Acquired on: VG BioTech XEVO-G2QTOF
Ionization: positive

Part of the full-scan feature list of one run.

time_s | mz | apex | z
725 | 354.408 | 4.5e2 | -
725 | 705.509 | 3.5e2 | -
725 | 254.158 | 3.3e2 | -
725 | 749.531 | 4.2e2 | -
725 | 335.199 | 4.8e2 | -
725 | 529.396 | 4.5e2 | -
725 | 969.634 | 3.3e2 | -
725 | 793.529 | 4.3e2 | -
726 | 882.610 | 3.5e2 | -
726 | 881.609 | 3.8e2 | -
726 | 485.361 | 3.6e2 | -
726 | 881.565 | 3.1e2 | -
726 | 640.539 | 2.8e2 | -
726 | 349.177 | 4.2e2 | -
726 | 793.566 | 3.5e2 | -
726 | 234.968 | 2.8e2 | -
726 | 573.421 | 3.2e2 | -
726 | 153.138 | 5.9e2 | -
726 | 749.512 | 4.1e2 | -
726 | 617.443 | 4.9e2 | -
727 | 837.575 | 4.8e2 | -
727 | 225.164 | 4.1e2 | -
727 | 234.964 | 3.8e2 | -
727 | 335.203 | 3.3e2 | -
727 | 158.118 | 3.3e2 | -
727 | 338.340 | 4.0e2 | -
727 | 881.593 | 3.5e2 | -
727 | 466.348 | 3.1e2 | -
727 | 427.379 | 6.7e2 | -
727 | 335.197 | 3.5e2 | -
727 | 596.507 | 2.8e2 | -
728 | 705.507 | 3.1e2 | -
728 | 240.162 | 3.7e2 | -
728 | 289.141 | 6.5e2 | -
728 | 254.156 | 3.3e2 | -
728 | 466.338 | 4.5e2 | -
728 | 171.149 | 4.0e2 | -
728 | 146.981 | 4.6e2 | -
729 | 837.558 | 3.0e2 | -
729 | 338.342 | 3.0e2 | -
729 | 427.373 | 5.4e2 | -
729 | 171.147 | 4.8e2 | -
729 | 351.190 | 4.3e2 | -
729 | 236.963 | 3.5e2 | -
729 | 240.159 | 3.3e2 | -
729 | 225.167 | 4.9e2 | -
729 | 335.194 | 3.0e2 | -
730 | 365.169 | 3.8e2 | -
730 | 354.411 | 4.1e2 | -
730 | 112.086 | 4.4e2 | -
730 | 234.961 | 4.9e2 | -
730 | 233.076 | 3.6e2 | -
730 | 226.179 | 3.3e2 | -
731 | 130.160 | 5.4e2 | -
731 | 335.200 | 4.5e2 | -
731 | 236.965 | 3.7e2 | -
731 | 234.966 | 3.1e2 | -
731 | 338.338 | 3.0e2 | -
731 | 153.140 | 5.7e2 | -
731 | 236.146 | 3.2e2 | -
731 | 124.086 | 5.1e2 | -
731 | 289.144 | 6.3e2 | -
731 | 289.138 | 5.6e2 | -
732 | 354.403 | 3.9e2 | -
732 | 335.194 | 3.2e2 | -
732 | 236.961 | 4.8e2 | -
732 | 225.166 | 3.4e2 | -
732 | 537.359 | 3.0e2 | -
732 | 171.149 | 4.3e2 | -
732 | 365.162 | 3.2e2 | -
733 | 354.412 | 4.3e2 | -
733 | 367.188 | 3.7e2 | -
733 | 104.109 | 3.1e2 | -
733 | 170.096 | 3.0e2 | -
733 | 158.117 | 3.4e2 | -
733 | 365.172 | 3.0e2 | -
733 | 153.138 | 5.4e2 | -
733 | 254.149 | 3.9e2 | -
733 | 338.345 | 3.0e2 | -
733 | 354.407 | 4.2e2 | -
733 | 353.207 | 3.3e2 | -
734 | 182.189 | 3.6e2 | -
734 | 465.336 | 4.6e2 | -
734 | 171.152 | 3.3e2 | -
734 | 289.142 | 7.1e2 | -
734 | 226.180 | 3.6e2 | -
734 | 351.191 | 3.6e2 | -
735 | 349.178 | 3.5e2 | -
735 | 240.160 | 2.8e2 | -
735 | 130.158 | 5.5e2 | -
735 | 254.154 | 3.9e2 | -
735 | 351.184 | 2.9e2 | -
735 | 171.149 | 4.8e2 | -
735 | 236.962 | 4.7e2 | -
735 | 335.198 | 5.0e2 | -
735 | 130.159 | 6.5e2 | -
735 | 289.147 | 3.6e2 | -
736 | 153.137 | 5.4e2 | -
736 | 225.166 | 6.6e2 | -
736 | 367.187 | 3.5e2 | -
736 | 112.086 | 3.4e2 | -
736 | 349.179 | 3.6e2 | -
736 | 254.150 | 2.9e2 | -
736 | 289.141 | 6.1e2 | -
736 | 242.288 | 3.0e2 | -
737 | 234.964 | 6.6e2 | -
737 | 240.160 | 3.9e2 | -
737 | 130.157 | 4.4e2 | -
737 | 207.158 | 3.5e2 | -
737 | 349.174 | 5.3e2 | -
737 | 354.411 | 4.5e2 | -
737 | 351.191 | 3.5e2 | -
737 | 236.964 | 5.0e2 | -
738 | 112.086 | 3.7e2 | -
738 | 153.143 | 3.6e2 | -
738 | 254.154 | 3.3e2 | -
738 | 128.104 | 4.8e2 | -
738 | 124.089 | 4.2e2 | -
738 | 146.980 | 5.3e2 | -
738 | 226.179 | 3.7e2 | -
739 | 351.185 | 3.0e2 | 1
739 | 289.146 | 4.4e2 | -
739 | 225.171 | 4.5e2 | -
739 | 367.190 | 3.6e2 | 1
739 | 236.962 | 3.3e2 | -
739 | 225.166 | 4.8e2 | -
739 | 351.193 | 2.9e2 | -
740 | 335.197 | 4.1e2 | -
740 | 349.176 | 4.0e2 | -
740 | 236.140 | 3.3e2 | -
740 | 349.182 | 3.6e2 | -
740 | 240.158 | 3.1e2 | -
740 | 112.087 | 3.7e2 | -
740 | 124.090 | 3.2e2 | -
740 | 226.176 | 3.1e2 | -
740 | 367.183 | 2.9e2 | -
741 | 124.087 | 4.1e2 | -
741 | 153.142 | 3.4e2 | -
741 | 363.152 | 3.3e2 | -
741 | 234.961 | 5.0e2 | -
741 | 289.139 | 6.4e2 | -
741 | 335.203 | 3.7e2 | -
742 | 226.178 | 3.7e2 | -
742 | 236.146 | 3.6e2 | -
742 | 171.149 | 4.2e2 | -
742 | 335.196 | 4.2e2 | -
742 | 349.177 | 3.7e2 | 1
742 | 130.154 | 3.0e2 | -
743 | 158.118 | 4.6e2 | -
743 | 335.200 | 3.6e2 | -
743 | 254.156 | 3.4e2 | -
743 | 365.171 | 3.0e2 | -
743 | 236.142 | 4.0e2 | -
744 | 245.113 | 7.5e2 | -
744 | 335.205 | 3.9e2 | -
744 | 130.158 | 5.5e2 | 1
744 | 354.403 | 3.3e2 | -
744 | 254.151 | 3.0e2 | -
744 | 236.963 | 5.3e2 | -
744 | 233.080 | 3.2e2 | -
744 | 349.179 | 4.0e2 | -
744 | 353.211 | 3.0e2 | -
745 | 245.112 | 7.3e2 | -
746 | 171.149 | 4.7e2 | -
746 | 226.178 | 2.9e2 | -
746 | 366.370 | 3.2e2 | -
746 | 153.141 | 4.4e2 | -
746 | 226.182 | 3.8e2 | -
746 | 335.201 | 4.3e2 | -
746 | 289.144 | 5.5e2 | -
747 | 158.118 | 4.4e2 | -
747 | 112.087 | 4.0e2 | -
747 | 128.103 | 3.5e2 | -
747 | 349.181 | 3.5e2 | -
747 | 234.963 | 4.5e2 | -
747 | 366.368 | 4.2e2 | -
747 | 146.975 | 3.9e2 | -
747 | 289.140 | 7.1e2 | -
748 | 128.107 | 7.0e2 | -
748 | 225.167 | 5.0e2 | -
748 | 207.160 | 3.4e2 | -
748 | 240.165 | 3.2e2 | -
749 | 536.170 | 5.9e2 | -
749 | 254.153 | 3.2e2 | -
749 | 349.174 | 4.0e2 | -
749 | 558.099 | 5.8e2 | -
749 | 559.090 | 5.9e2 | -
749 | 225.171 | 4.3e2 | -
749 | 559.096 | 5.8e2 | -
749 | 130.160 | 5.2e2 | -
749 | 240.160 | 3.3e2 | -
750 | 225.165 | 3.7e2 | -
750 | 236.965 | 3.3e2 | -
750 | 146.981 | 5.2e2 | -
750 | 349.184 | 3.3e2 | -
751 | 234.964 | 5.1e2 | -
751 | 153.138 | 6.0e2 | -
751 | 225.170 | 4.3e2 | -
751 | 558.090 | 4.8e2 | -
751 | 236.139 | 3.3e2 | -
752 | 289.142 | 6.1e2 | -
752 | 171.149 | 4.0e2 | -
752 | 349.174 | 4.1e2 | -
752 | 153.140 | 4.4e2 | -
752 | 351.194 | 3.7e2 | -
752 | 354.412 | 4.0e2 | -
752 | 171.147 | 4.9e2 | -
753 | 158.118 | 4.2e2 | -
754 | 335.197 | 4.1e2 | -
754 | 200.162 | 3.1e2 | -
754 | 289.136 | 5.6e2 | -
754 | 559.087 | 3.2e2 | -
754 | 558.105 | 3.2e2 | -
754 | 351.189 | 3.3e2 | -
754 | 234.958 | 3.2e2 | -
754 | 231.098 | 3.0e2 | -
754 | 158.114 | 3.0e2 | -
754 | 171.149 | 4.8e2 | -
754 | 558.090 | 3.9e2 | -
754 | 557.100 | 6.8e2 | -
754 | 240.159 | 4.7e2 | -
754 | 340.355 | 3.1e2 | -
755 | 225.168 | 5.7e2 | -
755 | 226.176 | 4.3e2 | -
755 | 365.168 | 4.0e2 | -
755 | 234.962 | 5.5e2 | -
755 | 182.190 | 5.4e2 | -
755 | 367.185 | 3.3e2 | -
755 | 354.406 | 3.2e2 | -
755 | 558.095 | 3.1e2 | -
755 | 124.087 | 5.8e2 | -
755 | 557.092 | 5.0e2 | -
755 | 254.152 | 4.6e2 | -
756 | 351.193 | 3.2e2 | -
756 | 349.180 | 4.5e2 | -
757 | 236.144 | 4.2e2 | -
757 | 254.155 | 5.0e2 | -
757 | 103.130 | 3.3e2 | -
757 | 225.168 | 7.7e2 | 1
757 | 367.186 | 3.2e2 | -
757 | 349.176 | 4.7e2 | -
757 | 226.181 | 3.6e2 | -
758 | 289.146 | 4.7e2 | -
758 | 171.147 | 3.6e2 | -
758 | 233.077 | 3.0e2 | -
758 | 240.159 | 3.3e2 | -
758 | 171.151 | 3.2e2 | -
758 | 234.965 | 5.0e2 | -
758 | 234.961 | 4.4e2 | -
759 | 130.162 | 2.9e2 | -
759 | 251.182 | 2.9e2 | -
760 | 236.143 | 3.3e2 | -
760 | 225.168 | 5.6e2 | -
760 | 226.182 | 3.2e2 | -
760 | 130.158 | 4.0e2 | -
760 | 236.962 | 3.9e2 | -
760 | 351.191 | 3.8e2 | -
760 | 349.175 | 4.4e2 | -
760 | 353.207 | 2.9e2 | -
761 | 234.963 | 5.5e2 | -
761 | 226.177 | 2.9e2 | -
761 | 335.199 | 3.0e2 | -
761 | 111.092 | 2.8e2 | -
762 | 171.149 | 3.8e2 | -
762 | 124.087 | 5.3e2 | -
762 | 289.144 | 4.4e2 | -
762 | 236.965 | 4.1e2 | -
762 | 124.086 | 5.7e2 | -
763 | 234.963 | 5.0e2 | -
763 | 171.144 | 3.6e2 | -
763 | 236.962 | 4.1e2 | -
763 | 251.186 | 3.2e2 | -
764 | 289.144 | 5.3e2 | -
764 | 234.960 | 4.0e2 | -
764 | 335.199 | 4.2e2 | -
764 | 225.167 | 3.0e2 | -
764 | 367.189 | 2.8e2 | -
765 | 153.137 | 3.6e2 | -
765 | 124.085 | 4.4e2 | -
765 | 234.961 | 4.3e2 | -
765 | 236.965 | 4.3e2 | -
766 | 124.088 | 4.6e2 | -
766 | 289.141 | 4.8e2 | -
766 | 335.195 | 5.4e2 | -
766 | 104.109 | 4.7e2 | -
766 | 441.118 | 7.0e2 | -
766 | 144.988 | 6.8e2 | -
766 | 409.189 | 6.6e2 | 1
766 | 142.084 | 6.3e2 | -
766 | 226.011 | 5.8e2 | -
766 | 132.531 | 5.5e2 | -
766 | 438.043 | 4.7e2 | -
766 | 411.095 | 4.6e2 | -
766 | 110.009 | 4.0e2 | -
766 | 335.082 | 4.0e2 | -
766 | 268.948 | 3.2e2 | -
767 | 249.045 | 7.3e2 | -
767 | 143.982 | 6.4e2 | -
767 | 125.971 | 6.0e2 | -
767 | 219.023 | 5.8e2 | -
767 | 114.018 | 5.6e2 | -
767 | 180.003 | 4.5e2 | -
767 | 341.901 | 4.5e2 | -
767 | 138.054 | 4.3e2 | -
767 | 433.154 | 4.2e2 | -
767 | 497.238 | 4.2e2 | -
767 | 393.048 | 4.0e2 | -
767 | 337.084 | 3.6e2 | -
767 | 335.074 | 3.3e2 | -
767 | 118.087 | 3.2e2 | -
767 | 88.076 | 3.1e2 | -
767 | 92.005 | 3.1e2 | -
767 | 116.071 | 3.1e2 | -
767 | 221.994 | 3.0e2 | -
767 | 382.925 | 7.1e2 | -
767 | 176.012 | 5.6e2 | -
767 | 183.962 | 5.3e2 | -
767 | 85.028 | 5.1e2 | -
767 | 236.990 | 6.7e2 | -
767 | 203.563 | 4.6e2 | -
767 | 284.994 | 4.4e2 | -
767 | 145.047 | 4.2e2 | -
767 | 355.931 | 3.4e2 | -
767 | 97.028 | 3.2e2 | -
767 | 278.018 | 3.2e2 | -
767 | 297.010 | 3.0e2 | -
767 | 447.046 | 6.1e2 | -
767 | 399.043 | 5.1e2 | -
767 | 238.987 | 3.3e2 | -
767 | 449.110 | 3.1e2 | -
767 | 324.020 | 3.0e2 | -
767 | 179.990 | 2.9e2 | -
767 | 302.895 | 7.5e2 | -
767 | 275.991 | 7.0e2 | -
767 | 201.022 | 4.8e2 | -
767 | 210.998 | 3.9e2 | -
767 | 157.973 | 3.7e2 | -
767 | 147.076 | 3.3e2 | -
767 | 176.972 | 3.2e2 | -
767 | 221.990 | 2.8e2 | -
767 | 200.026 | 5.9e2 | -
767 | 136.062 | 4.8e2 | -
767 | 218.977 | 3.6e2 | -
767 | 425.944 | 3.3e2 | -
767 | 169.975 | 2.9e2 | -
767 | 225.199 | 7.4e2 | -
767 | 151.019 | 6.0e2 | -
767 | 161.023 | 5.0e2 | -
767 | 84.081 | 3.8e2 | -
767 | 202.996 | 3.2e2 | -
767 | 290.017 | 2.9e2 | -
767 | 137.963 | 6.6e2 | -
767 | 221.535 | 5.6e2 | -
767 | 152.038 | 4.0e2 | -
767 | 314.907 | 3.3e2 | -
768 | 160.026 | 6.6e2 | -
768 | 154.966 | 6.4e2 | -
768 | 89.507 | 4.3e2 | -
768 | 304.894 | 4.1e2 | -
768 | 332.917 | 4.0e2 | -
768 | 95.043 | 3.5e2 | -
768 | 138.974 | 3.1e2 | -
768 | 260.008 | 3.1e2 | -
768 | 89.008 | 2.9e2 | -
768 | 231.975 | 3.2e2 | -
768 | 109.521 | 6.3e2 | -
768 | 180.005 | 6.2e2 | -
768 | 167.010 | 6.1e2 | -
768 | 117.958 | 5.2e2 | -
768 | 113.518 | 4.0e2 | -
768 | 203.976 | 3.8e2 | -
768 | 285.909 | 3.6e2 | -
768 | 286.909 | 2.9e2 | -
768 | 100.509 | 2.8e2 | -
768 | 99.512 | 6.9e2 | -
768 | 158.000 | 6.5e2 | -
768 | 282.993 | 6.2e2 | -
768 | 92.502 | 6.1e2 | -
768 | 302.894 | 5.6e2 | -
768 | 144.985 | 5.3e2 | -
768 | 203.972 | 5.2e2 | -
768 | 284.907 | 4.7e2 | -
768 | 153.958 | 4.7e2 | -
768 | 92.005 | 4.6e2 | -
768 | 182.022 | 4.2e2 | -
768 | 99.969 | 3.9e2 | -
768 | 176.951 | 3.7e2 | -
768 | 236.956 | 2.9e2 | -
768 | 306.914 | 2.9e2 | -
768 | 132.531 | 7.1e2 | -
768 | 154.968 | 6.9e2 | -
768 | 141.960 | 6.4e2 | -
768 | 143.983 | 7.0e2 | -
768 | 125.985 | 5.1e2 | -
768 | 291.979 | 3.4e2 | -
768 | 354.928 | 3.3e2 | -
768 | 102.033 | 5.6e2 | -
768 | 167.012 | 5.7e2 | -
768 | 231.973 | 3.8e2 | -
769 | 91.008 | 5.7e2 | -
